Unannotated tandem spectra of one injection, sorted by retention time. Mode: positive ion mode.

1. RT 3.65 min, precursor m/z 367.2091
207.0980 = 100; 367.2069 = 90; 333.2017 = 23; 221.1137 = 20; 205.1191 = 6; 135.0775 = 5; 279.1183 = 3

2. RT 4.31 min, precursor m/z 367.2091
195.0991 = 100; 367.2067 = 57; 107.0105 = 24; 251.1239 = 8; 221.1144 = 8; 166.0970 = 7; 179.1042 = 7; 257.7098 = 6; 139.8244 = 6; 101.0710 = 6; 243.1697 = 6; 130.0415 = 5; 174.0969 = 5

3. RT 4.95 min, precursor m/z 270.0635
247.0469 = 100; 265.0576 = 71; 116.9845 = 43; 158.9948 = 40; 131.0001 = 26; 174.9897 = 23; 173.0108 = 22; 189.0051 = 10; 161.0107 = 9; 143.0002 = 9; 270.0627 = 8; 144.9793 = 4; 134.9945 = 3

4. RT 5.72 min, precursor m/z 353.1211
116.0532 = 100; 172.1155 = 94; 57.0708 = 40; 204.0874 = 28; 88.0223 = 23; 59.9912 = 21; 148.0249 = 14; 89.0424 = 4; 55.0552 = 4; 128.1430 = 4

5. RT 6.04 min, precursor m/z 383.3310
191.1792 = 100; 119.0856 = 85; 383.3286 = 77; 95.0861 = 72; 121.1015 = 64; 161.1325 = 53; 105.0702 = 50; 107.0860 = 45; 133.1010 = 44; 109.1016 = 41; 81.0704 = 39; 93.0705 = 36; 175.1476 = 34; 135.1167 = 31; 149.1325 = 30; 147.1167 = 25; 381.3938 = 22; 203.1792 = 21; 163.1481 = 20; 159.1165 = 20; 189.1637 = 19; 381.4385 = 11; 85.0654 = 11; 69.0706 = 10; 173.1325 = 10; 365.3175 = 10; 123.1171 = 9; 217.1961 = 9

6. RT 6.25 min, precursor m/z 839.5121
839.5112 = 100; 681.4182 = 85; 805.5071 = 25; 497.3096 = 25; 793.4680 = 24; 425.1768 = 14; 301.0901 = 8; 725.4453 = 7; 91.0398 = 4; 821.5023 = 4; 735.4641 = 4; 97.0290 = 3; 185.0429 = 3; 569.3275 = 3; 73.0291 = 3; 385.1833 = 3; 669.4206 = 3; 549.2790 = 3

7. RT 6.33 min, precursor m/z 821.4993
821.5001 = 100; 681.4186 = 19; 497.3074 = 17; 381.4104 = 16; 381.3651 = 13; 775.4638 = 8; 301.0899 = 7; 185.0417 = 6; 583.1825 = 4; 569.3297 = 4; 446.3322 = 4; 381.1747 = 3; 322.8916 = 3; 384.1498 = 3; 381.2261 = 3; 381.4580 = 3

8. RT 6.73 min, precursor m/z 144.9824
121.9666 = 100; 62.9300 = 19; 100.1127 = 11; 103.9560 = 4; 144.9823 = 3

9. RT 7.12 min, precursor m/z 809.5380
721.4512 = 100; 809.5339 = 43; 381.3874 = 21; 381.4311 = 19; 497.3103 = 13; 791.5229 = 12; 316.2402 = 6; 682.5674 = 6; 128.1529 = 5; 310.7070 = 5; 69.0708 = 5; 171.1782 = 5; 425.2260 = 5

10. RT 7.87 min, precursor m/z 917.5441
917.5427 = 100; 589.2443 = 57; 487.2156 = 53; 474.2046 = 23; 501.2298 = 21; 529.2215 = 21; 899.5280 = 20; 381.4094 = 19; 533.2188 = 12; 381.4526 = 12; 839.5041 = 12; 473.1918 = 10; 517.2258 = 8; 675.2839 = 7; 112.8804 = 6; 545.2191 = 6; 470.7509 = 6; 365.1545 = 6; 508.4885 = 5; 251.9529 = 5

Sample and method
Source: Plumeria rubra
Mass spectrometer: Q Exactive
Sample: extract: ethyl acetate (100%); material: leaves; method: Q Exactive, reverse phase C18, ESI positive
Study: sdiv ecometabolomics toydataset
